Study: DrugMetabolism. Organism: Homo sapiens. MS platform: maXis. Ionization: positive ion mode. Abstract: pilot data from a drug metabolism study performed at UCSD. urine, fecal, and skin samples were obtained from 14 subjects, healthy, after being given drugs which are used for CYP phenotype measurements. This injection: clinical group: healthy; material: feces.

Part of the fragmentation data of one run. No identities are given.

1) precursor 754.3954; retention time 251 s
(583.7089, 39); (502.2298, 38); (441.2893, 161); (440.2755, 999); (439.2034, 53); (438.1992, 79); (437.1811, 54); (422.2642, 95); (373.0724, 38); (337.1035, 51); (300.2630, 72); (299.2565, 415); (283.2235, 48); (149.0542, 121)

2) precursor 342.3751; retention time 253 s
(342.3716, 999); (340.2521, 130); (340.1821, 42); (340.1061, 52); (323.2328, 57); (293.1544, 70); (283.0258, 54); (264.1476, 44); (241.2398, 41); (241.0960, 61); (163.0736, 173); (141.0158, 44); (129.0676, 54); (105.0294, 71)

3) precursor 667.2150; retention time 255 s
(665.4155, 32); (665.2964, 31); (479.3460, 24); (355.1187, 25); (353.0979, 128); (352.1906, 24); (339.2498, 24); (339.1119, 27); (338.1071, 155); (337.2384, 40); (337.1049, 999); (335.2120, 30); (335.0824, 28); (233.0772, 40)

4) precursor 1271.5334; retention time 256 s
(1271.5315, 999); (1251.3188, 105); (1239.4803, 73); (1239.3320, 75); (1211.5082, 165); (1151.5076, 62); (1092.4722, 91); (973.4457, 64); (829.8492, 62); (781.4774, 64); (758.2471, 71); (729.3437, 66); (692.3530, 64); (384.2174, 69)

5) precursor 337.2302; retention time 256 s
(337.2336, 999); (335.2178, 123); (315.1779, 59); (311.2852, 42); (293.2101, 40); (218.8681, 50); (189.0394, 50); (125.9837, 63); (109.0907, 46)

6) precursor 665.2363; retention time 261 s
(663.4592, 47); (663.4263, 44); (506.2785, 39); (504.7194, 42); (494.2000, 39); (403.6850, 48); (352.1261, 225); (351.1198, 999); (343.1402, 42); (340.2570, 36); (338.1080, 148); (337.1051, 619); (243.0845, 36); (194.0792, 38)

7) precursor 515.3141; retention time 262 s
(515.3098, 456); (513.2909, 77); (512.9683, 65); (512.3019, 90); (496.3810, 68); (486.2726, 73); (460.2472, 83); (459.2493, 999); (313.2728, 220); (216.9721, 65); (175.0957, 70); (146.9785, 169); (105.0310, 66); (104.1020, 211)

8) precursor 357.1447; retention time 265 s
(357.1459, 999); (355.2782, 166); (355.2453, 135); (348.6651, 113); (342.6890, 110); (321.2416, 121); (298.1848, 84); (293.1242, 107); (284.1681, 79); (246.2337, 73); (217.1963, 90); (191.0173, 84); (100.0605, 93); (83.0763, 84)

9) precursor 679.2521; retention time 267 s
(677.3310, 10); (676.9052, 15); (676.4057, 19); (529.2283, 11); (367.1466, 26); (366.1390, 174); (365.1359, 697); (339.1048, 21); (338.1077, 286); (337.1045, 999); (335.2261, 15)

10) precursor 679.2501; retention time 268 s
(677.4023, 11); (676.4026, 19); (367.1414, 15); (366.1392, 94); (365.1354, 533); (338.1070, 225); (337.1049, 999)

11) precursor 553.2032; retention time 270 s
(553.2038, 999); (551.6605, 80); (551.6251, 21); (551.5664, 90); (551.3238, 112); (550.9852, 56); (550.8491, 49); (550.0652, 30); (341.1060, 41); (333.0882, 53); (279.2162, 20); (149.0555, 120); (146.0860, 22); (133.0793, 32)

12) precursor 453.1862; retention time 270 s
(453.1888, 999); (451.2831, 114); (450.3645, 51); (443.2199, 47); (413.2854, 53); (409.3339, 53); (395.2607, 65); (337.0934, 45); (336.1535, 53); (279.2184, 59); (202.0950, 45); (165.1167, 49); (145.1248, 53); (117.0672, 65)
